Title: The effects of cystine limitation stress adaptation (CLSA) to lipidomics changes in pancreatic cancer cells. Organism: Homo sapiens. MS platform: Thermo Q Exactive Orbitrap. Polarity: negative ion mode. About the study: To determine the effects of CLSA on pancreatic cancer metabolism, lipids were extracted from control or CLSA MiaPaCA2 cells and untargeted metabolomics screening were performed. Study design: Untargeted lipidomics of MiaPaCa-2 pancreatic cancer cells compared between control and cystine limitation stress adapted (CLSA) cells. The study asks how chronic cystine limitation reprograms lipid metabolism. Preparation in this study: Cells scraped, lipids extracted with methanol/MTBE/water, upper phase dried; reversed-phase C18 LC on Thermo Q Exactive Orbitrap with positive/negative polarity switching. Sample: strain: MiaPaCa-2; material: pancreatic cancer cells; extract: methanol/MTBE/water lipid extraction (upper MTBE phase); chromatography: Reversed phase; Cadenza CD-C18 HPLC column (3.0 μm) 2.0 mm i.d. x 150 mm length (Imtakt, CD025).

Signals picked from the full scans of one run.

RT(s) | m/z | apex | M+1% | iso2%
1613 | 326.989 | 6.6e4 | - | -
1613 | 293.176 | 6.3e4 | - | -
1613 | 301.093 | 6.1e4 | - | -
1613 | 178.979 | 6.1e4 | - | -
1613 | 433.012 | 6.1e4 | - | -
1613 | 349.013 | 6.0e4 | - | -
1613 | 261.134 | 5.7e4 | - | -
1613 | 283.001 | 5.6e4 | - | -
1616 | 706.676 | 2.6e5 | 53 | -
1616 | 373.011 | 1.5e5 | - | -
1616 | 387.027 | 1.1e5 | - | -
1616 | 594.965 | 1.0e5 | - | -
1616 | 271.082 | 8.1e4 | - | -
1616 | 253.145 | 7.2e4 | - | -
1616 | 189.041 | 6.9e4 | - | -
1616 | 389.006 | 6.1e4 | - | -
1616 | 141.057 | 5.4e4 | - | -
1619 | 394.977 | 1.5e5 | - | -
1619 | 353.005 | 8.1e4 | - | -
1619 | 383.015 | 6.6e4 | - | -
1619 | 271.001 | 6.3e4 | - | -
1619 | 447.028 | 6.2e4 | - | -
1619 | 417.018 | 6.1e4 | - | -
1619 | 336.993 | 6.0e4 | - | -
1619 | 537.017 | 5.9e4 | - | -
1619 | 463.023 | 5.4e4 | - | -
1622 | 814.675 | 3.6e5 | - | -
1622 | 1011.818 | 3.5e5 | 67 | -
1622 | 968.776 | 2.5e5 | - | -
1622 | 710.476 | 1.5e5 | 97 | -
1622 | 225.114 | 6.4e4 | - | -
1622 | 433.049 | 6.1e4 | - | -
1622 | 481.013 | 5.0e4 | - | -
1622 | 367.021 | 4.9e4 | - | -
1622 | 445.032 | 4.8e4 | - | -
1625 | 882.703 | 2.0e5 | - | -
1625 | 1012.728 | 1.8e5 | 70 | -
1625 | 255.161 | 4.7e4 | - | -
1627 | 985.804 | 2.5e5 | - | -
1627 | 1357.917 | 1.7e5 | - | -
1627 | 1008.807 | 8.7e4 | - | -
1627 | 465.018 | 6.6e4 | - | -
1627 | 617.628 | 4.7e4 | - | -
1630 | 982.792 | 4.0e5 | - | -
1630 | 1383.931 | 2.7e5 | 86 | -
1630 | 505.011 | 6.9e4 | - | -
1630 | 253.011 | 6.0e4 | - | -
1630 | 285.017 | 5.9e4 | - | -
1630 | 375.130 | 4.9e4 | - | -
1630 | 423.188 | 4.7e4 | - | -
1633 | 619.643 | 1.4e5 | 45 | -
1633 | 994.944 | 1.1e5 | - | -
1633 | 391.002 | 9.7e4 | - | -
1633 | 333.018 | 8.6e4 | - | -
1633 | 187.135 | 7.6e4 | - | -
1633 | 287.150 | 7.3e4 | - | -
1633 | 321.018 | 6.9e4 | - | -
1633 | 255.233 | 6.8e4 | - | -
1633 | 561.039 | 6.1e4 | - | -
1636 | 344.980 | 2.1e5 | - | -
1636 | 423.008 | 9.8e4 | - | -
1636 | 190.015 | 7.8e4 | - | -
1636 | 431.033 | 5.5e4 | - | -
1636 | 479.034 | 5.2e4 | - | -
1636 | 547.058 | 4.8e4 | - | -
1636 | 511.040 | 4.8e4 | - | -
1639 | 685.467 | 1.8e5 | - | -
1639 | 694.675 | 1.3e5 | - | -
1639 | 494.970 | 1.0e5 | - | -
1639 | 794.956 | 8.0e4 | - | -
1639 | 501.036 | 7.3e4 | - | -
1639 | 231.124 | 6.9e4 | - | -
1639 | 515.052 | 5.5e4 | - | -
1639 | 583.041 | 5.5e4 | - | -
1639 | 429.037 | 5.2e4 | - | -
1639 | 267.010 | 5.2e4 | - | -
1639 | 579.029 | 5.1e4 | - | -
1641 | 944.949 | 1.7e5 | - | -
1641 | 694.961 | 1.1e5 | - | -
1641 | 544.967 | 1.0e5 | - | -
1641 | 455.014 | 9.6e4 | - | -
1641 | 744.957 | 8.6e4 | - | -
1641 | 473.283 | 8.5e4 | - | -
1641 | 351.009 | 7.4e4 | - | -
1641 | 188.982 | 6.8e4 | - | -
1641 | 633.658 | 6.1e4 | - | -
1644 | 724.491 | 3.4e5 | 89 | -
1644 | 238.979 | 8.9e4 | - | -
1644 | 467.014 | 4.7e4 | - | -
1647 | 930.759 | 1.6e5 | - | -
1647 | 173.010 | 6.6e4 | - | -
1647 | 288.976 | 5.6e4 | - | -
1647 | 235.004 | 5.3e4 | - | -
1649 | 1385.948 | 5.6e5 | 82 | 36
1649 | 248.961 | 1.7e5 | - | -
1649 | 1360.937 | 1.5e5 | - | -
1649 | 178.979 | 5.6e4 | - | -
1652 | 232.932 | 9.6e4 | - | -
1652 | 144.924 | 8.7e4 | - | -
1654 | 972.771 | 2.3e5 | 54 | -
1654 | 904.744 | 1.3e5 | 52 | -
1654 | 708.692 | 1.3e5 | - | -
1654 | 1039.849 | 9.9e4 | - | -
1654 | 519.027 | 6.6e4 | - | -
1654 | 435.008 | 4.9e4 | - | -
1654 | 473.005 | 4.7e4 | - | -
1657 | 1013.833 | 4.4e5 | 52 | -
1657 | 444.974 | 1.3e5 | - | -
1657 | 155.559 | 9.2e4 | - | -
1660 | 686.476 | 1.5e5 | 83 | -
1660 | 644.963 | 9.9e4 | - | -
1660 | 844.954 | 8.4e4 | - | -
1660 | 568.959 | 8.2e4 | - | -
1660 | 152.668 | 6.1e4 | - | -
1660 | 201.150 | 4.9e4 | - | -
1661 | 946.756 | 1.6e5 | 64 | -
1661 | 661.689 | 9.2e4 | 55 | -
1661 | 313.239 | 5.0e4 | - | -
1661 | 543.959 | 4.8e4 | - | -
1663 | 1347.934 | 3.0e5 | 101 | 49
1665 | 902.564 | 1.4e5 | - | -
1665 | 1321.919 | 1.0e5 | 94 | -
1668 | 1387.963 | 2.7e5 | 75 | 32
1668 | 706.491 | 1.1e5 | 59 | -
1670 | 257.939 | 4.0e5 | - | -
1670 | 248.961 | 1.2e5 | - | -
1672 | 1093.896 | 6.6e4 | - | -
1675 | 1361.948 | 1.0e5 | 97 | -
1677 | 713.498 | 3.8e5 | 72 | -
1677 | 726.506 | 3.3e5 | - | -
1677 | 700.491 | 3.3e5 | 53 | -
1680 | 1335.933 | 2.1e5 | 109 | -
1680 | 1067.882 | 9.4e4 | 74 | -
1681 | 804.581 | 1.3e5 | - | -
1684 | 1349.948 | 2.2e5 | 86 | 39
1685 | 288.975 | 5.7e4 | - | -
1688 | 875.741 | 3.1e5 | 66 | 23
1688 | 901.756 | 2.7e5 | 69 | 22
1688 | 927.771 | 1.6e5 | 65 | -
1688 | 161.046 | 1.5e5 | - | -
1688 | 187.943 | 9.3e4 | - | -
1688 | 805.584 | 7.1e4 | - | -
1688 | 317.007 | 6.3e4 | - | -
1688 | 229.938 | 5.7e4 | - | -
1688 | 495.028 | 4.9e4 | - | -
1689 | 1323.934 | 1.6e5 | - | -
1689 | 1389.978 | 1.2e5 | 99 | 50
1689 | 267.010 | 6.2e4 | - | -
1689 | 331.023 | 5.0e4 | - | -
1691 | 849.726 | 1.3e5 | - | -
1691 | 232.931 | 9.3e4 | - | -
1691 | 431.016 | 5.5e4 | - | -
1691 | 285.001 | 5.1e4 | - | -
1691 | 235.004 | 5.0e4 | - | -
1692 | 1121.927 | 1.1e5 | 71 | -
1692 | 979.804 | 6.0e4 | - | -
1692 | 703.737 | 5.6e4 | 70 | -
1694 | 714.506 | 1.2e5 | - | -
1694 | 953.789 | 8.6e4 | 67 | -
1694 | 915.772 | 5.7e4 | - | -
1697 | 1363.964 | 3.4e5 | 96 | 43
1697 | 920.554 | 2.9e5 | - | -
1697 | 701.498 | 2.2e5 | - | -
1699 | 1095.911 | 2.1e5 | 62 | 28
1701 | 1377.979 | 5.6e5 | 86 | -
1704 | 1069.897 | 8.5e4 | - | -
1704 | 381.020 | 5.0e4 | - | -
1704 | 399.010 | 4.8e4 | - | -
1706 | 929.787 | 4.2e5 | 59 | -
1706 | 839.721 | 7.7e4 | - | -
1708 | 242.177 | 8.0e4 | - | -
1708 | 955.804 | 7.1e4 | - | -
1710 | 217.072 | 8.6e4 | - | -
1710 | 1351.963 | 8.5e4 | - | -
1710 | 200.130 | 5.9e4 | - | -
1712 | 981.819 | 5.5e4 | - | -
1713 | 267.968 | 5.6e4 | - | -
1716 | 1123.942 | 1.4e5 | 75 | -
1722 | 213.039 | 2.1e5 | - | -
1722 | 1097.927 | 1.9e5 | 67 | -
1722 | 957.820 | 1.1e5 | - | -
1722 | 223.020 | 9.4e4 | - | -
1722 | 154.997 | 5.9e4 | - | -
1722 | 142.997 | 5.3e4 | - | -
1725 | 206.973 | 9.8e4 | - | -
1725 | 227.054 | 9.8e4 | - | -
1725 | 241.033 | 8.0e4 | - | -
1725 | 154.975 | 6.5e4 | - | -
1725 | 157.013 | 6.0e4 | - | -
1725 | 401.042 | 5.9e4 | - | -
1727 | 931.802 | 2.1e5 | 68 | -
1727 | 212.980 | 9.9e4 | - | -
1727 | 319.039 | 6.3e4 | - | -
1727 | 365.025 | 5.4e4 | - | -
1730 | 255.049 | 5.0e4 | - | -
1732 | 905.787 | 5.5e5 | - | -
1745 | 451.039 | 9.6e4 | - | -
1745 | 191.014 | 6.2e4 | - | -
1747 | 274.996 | 5.3e4 | - | -
1755 | 207.932 | 5.0e4 | - | -
1757 | 223.979 | 9.0e4 | - | -
1757 | 804.581 | 5.7e4 | - | -
1770 | 230.029 | 8.2e4 | - | -
1770 | 229.970 | 7.4e4 | - | -
1773 | 440.999 | 5.2e4 | - | -
1773 | 159.008 | 4.8e4 | - | -
1782 | 257.006 | 7.3e4 | - | -
1782 | 449.024 | 5.0e4 | - | -
1787 | 197.964 | 3.0e5 | - | -
1791 | 515.787 | 7.8e4 | - | -
1794 | 339.009 | 6.2e4 | - | -
1796 | 1044.939 | 7.0e4 | - | -
1804 | 222.984 | 4.9e4 | - | -
1809 | 376.904 | 4.9e4 | - | -
1812 | 239.950 | 1.0e5 | - | -
1812 | 217.866 | 8.6e4 | - | -
1812 | 317.966 | 7.0e4 | - | -
1812 | 209.928 | 6.6e4 | - | -
1821 | 225.898 | 1.2e5 | - | -
1821 | 215.869 | 9.0e4 | - | -
1821 | 352.854 | 8.4e4 | - | -
1821 | 205.840 | 6.8e4 | - | -
1821 | 557.835 | 6.4e4 | - | -
1824 | 387.152 | 5.2e4 | - | -
1827 | 426.924 | 6.9e4 | - | -
1834 | 226.964 | 4.7e4 | - | -
1838 | 207.932 | 6.6e4 | - | -
1840 | 299.919 | 1.5e5 | - | -
1840 | 215.869 | 1.4e5 | - | -
1840 | 217.866 | 7.3e4 | - | -
1840 | 207.837 | 6.1e4 | - | -
1840 | 317.966 | 5.8e4 | - | -
1840 | 247.983 | 5.3e4 | - | -
1840 | 187.943 | 5.1e4 | - | -
1843 | 225.898 | 1.4e5 | - | -
1843 | 239.950 | 9.5e4 | - | -
1843 | 469.782 | 6.9e4 | - | -
1850 | 367.907 | 7.5e4 | - | -
1850 | 303.914 | 7.5e4 | - | -
1850 | 435.895 | 5.5e4 | - | -
1853 | 439.889 | 5.9e4 | - | -
1855 | 423.328 | 1.1e5 | 35 | -
1860 | 308.916 | 9.8e4 | - | -
1862 | 240.929 | 6.6e4 | - | -
1862 | 277.145 | 5.2e4 | - | -
1865 | 170.945 | 6.2e4 | - | -
1865 | 243.953 | 5.7e4 | - | -
1865 | 421.012 | 4.7e4 | - | -
1867 | 176.914 | 3.9e5 | - | -
1867 | 804.581 | 9.1e4 | - | -
1870 | 322.893 | 5.9e4 | - | -
1874 | 153.104 | 8.5e4 | - | -
1874 | 391.897 | 6.6e4 | - | -
1877 | 151.089 | 1.3e5 | - | -
1877 | 417.900 | 6.2e4 | - | -
1879 | 238.932 | 2.1e5 | - | -
1879 | 472.883 | 9.7e4 | - | -
1879 | 371.015 | 5.5e4 | - | -
1879 | 390.881 | 4.9e4 | - | -
1879 | 526.856 | 4.8e4 | - | -
1882 | 165.104 | 8.5e4 | - | -
1883 | 257.939 | 4.8e5 | - | -
1883 | 512.879 | 6.9e4 | - | -
1883 | 323.910 | 6.7e4 | - | -
1883 | 458.869 | 6.5e4 | - | -
1885 | 306.919 | 2.9e5 | - | -
1885 | 459.885 | 6.4e4 | - | -
1885 | 199.109 | 6.3e4 | - | -
1887 | 527.872 | 4.8e4 | - | -
1890 | 374.907 | 2.2e5 | - | -
1890 | 409.312 | 6.6e4 | - | -
1890 | 481.427 | 6.4e4 | - | -
1891 | 594.844 | 5.9e4 | - | -
1894 | 194.083 | 1.1e5 | - | -
1894 | 444.892 | 7.1e4 | - | -
1894 | 662.833 | 5.1e4 | - | -
1896 | 609.561 | 7.6e4 | - | -
1898 | 225.898 | 1.3e5 | - | -
1898 | 557.835 | 1.3e5 | - | -
1898 | 515.787 | 1.0e5 | - | -
1898 | 352.854 | 9.4e4 | - | -
1898 | 187.943 | 8.9e4 | - | -
1898 | 232.932 | 8.0e4 | - | -
1898 | 469.782 | 7.1e4 | - | -
1898 | 507.876 | 7.0e4 | - | -
1898 | 303.008 | 5.4e4 | - | -
1901 | 485.888 | 7.1e4 | - | -
1901 | 581.528 | 5.3e4 | - | -
1903 | 367.265 | 1.0e5 | - | -
1903 | 311.202 | 8.0e4 | - | -
1903 | 332.281 | 5.9e4 | - | -
1906 | 349.913 | 5.5e4 | - | -
1908 | 419.156 | 5.7e4 | - | -
1908 | 292.987 | 5.7e4 | - | -
1910 | 510.882 | 1.9e5 | - | -
1910 | 166.052 | 5.9e4 | - | -
1910 | 448.997 | 5.5e4 | - | -
1910 | 392.165 | 5.4e4 | - | -
1910 | 186.086 | 4.8e4 | - | -
1912 | 442.895 | 2.1e5 | - | -
1912 | 379.162 | 1.1e5 | - | -
1912 | 577.288 | 5.7e4 | - | -
1912 | 405.214 | 5.4e4 | - | -
1912 | 491.251 | 5.1e4 | - | -
1912 | 595.299 | 5.0e4 | - | -
1912 | 459.187 | 5.0e4 | - | -
1912 | 313.239 | 5.0e4 | - | -
1914 | 359.172 | 1.3e5 | - | -
1914 | 373.187 | 1.1e5 | - | -
1914 | 379.269 | 8.7e4 | - | -
1914 | 387.167 | 8.2e4 | - | -
1914 | 290.133 | 7.6e4 | - | -
1914 | 376.904 | 7.5e4 | - | -
1914 | 685.871 | 6.7e4 | - | -
1914 | 283.192 | 6.6e4 | - | -
1914 | 417.214 | 5.4e4 | - | -
1914 | 489.235 | 5.4e4 | - | -
1914 | 647.879 | 5.2e4 | - | -
1917 | 405.177 | 1.3e5 | - | -
1917 | 447.224 | 1.2e5 | - | -
1917 | 475.219 | 1.1e5 | - | -
1917 | 505.266 | 9.6e4 | - | -
1917 | 152.036 | 9.1e4 | - | -
1917 | 420.197 | 6.7e4 | - | -
1917 | 231.124 | 6.2e4 | - | -
1917 | 255.161 | 5.6e4 | - | -
1917 | 289.166 | 5.5e4 | - | -
1917 | 331.177 | 5.3e4 | - | -
1918 | 407.193 | 1.6e5 | - | -
1918 | 537.255 | 1.5e5 | 19 | -
1918 | 318.128 | 1.1e5 | - | -
1918 | 233.931 | 9.0e4 | - | -
1918 | 507.876 | 8.2e4 | - | -
1918 | 464.223 | 7.4e4 | - | -
1918 | 165.980 | 6.3e4 | - | -
1918 | 593.283 | 6.1e4 | - | -
1918 | 207.932 | 5.6e4 | - | -
1921 | 673.880 | 1.6e5 | - | -
1921 | 521.261 | 1.3e5 | - | -
1921 | 433.209 | 1.1e5 | - | -
1921 | 519.245 | 1.0e5 | - | -
1921 | 347.172 | 9.1e4 | - | -
1921 | 477.198 | 7.9e4 | - | -
1921 | 451.183 | 7.8e4 | - | -
1921 | 580.868 | 7.1e4 | - | -
1921 | 218.989 | 6.5e4 | - | -
1921 | 387.115 | 6.2e4 | - | -
1921 | 154.997 | 5.7e4 | - | -
1921 | 535.240 | 5.7e4 | - | -
1921 | 361.187 | 5.3e4 | - | -
1922 | 562.900 | 2.3e5 | - | -
1922 | 537.902 | 2.1e5 | - | -
1922 | 479.214 | 1.9e5 | 38 | -
1922 | 521.914 | 1.8e5 | - | -
1922 | 423.188 | 9.0e4 | - | -
1922 | 213.016 | 8.3e4 | - | -
1922 | 553.250 | 7.8e4 | - | -
1922 | 343.177 | 6.7e4 | - | -
1922 | 415.022 | 5.9e4 | - | -
1922 | 463.183 | 5.8e4 | - | -
1922 | 503.250 | 5.7e4 | - | -
1924 | 860.854 | 2.5e5 | - | -
1924 | 605.890 | 1.8e5 | - | -
1924 | 741.864 | 1.2e5 | - | -
1924 | 500.785 | 1.2e5 | - | -
1924 | 533.261 | 7.1e4 | - | -
1924 | 547.240 | 6.3e4 | - | -
1924 | 686.377 | 6.2e4 | - | -
1924 | 503.175 | 5.8e4 | - | -
1924 | 271.192 | 5.6e4 | - | -
1926 | 259.936 | 1.8e5 | - | -
1926 | 690.884 | 1.3e5 | - | -
1926 | 643.888 | 9.2e4 | - | -
1926 | 250.965 | 8.2e4 | - | -
1926 | 639.377 | 7.9e4 | - | -
1926 | 617.882 | 6.7e4 | - | -
1926 | 365.182 | 6.1e4 | - | -
1929 | 724.876 | 5.9e5 | - | -
1929 | 156.982 | 1.1e5 | - | -
1929 | 553.876 | 8.9e4 | - | -
1929 | 651.875 | 7.9e4 | - | -
1929 | 787.853 | 7.3e4 | - | -
1929 | 688.842 | 6.4e4 | - | -
1931 | 332.922 | 6.1e5 | - | -
1931 | 698.877 | 3.0e5 | 13 | -
1931 | 469.914 | 2.9e5 | - | -
1931 | 578.871 | 2.3e5 | - | -
1931 | 646.861 | 1.8e5 | - | -
1931 | 631.389 | 9.9e4 | - | -
1931 | 902.841 | 8.9e4 | - | -
1931 | 435.895 | 8.5e4 | - | -
1931 | 407.156 | 6.2e4 | - | -
1932 | 808.838 | 2.1e5 | - | -
1932 | 494.912 | 1.8e5 | - | -
1932 | 928.841 | 1.6e5 | - | -
1932 | 834.852 | 1.6e5 | - | -
1932 | 782.838 | 1.5e5 | - | -
1932 | 622.894 | 1.3e5 | - | -
1932 | 665.381 | 8.8e4 | - | -
1932 | 609.894 | 8.7e4 | - | -
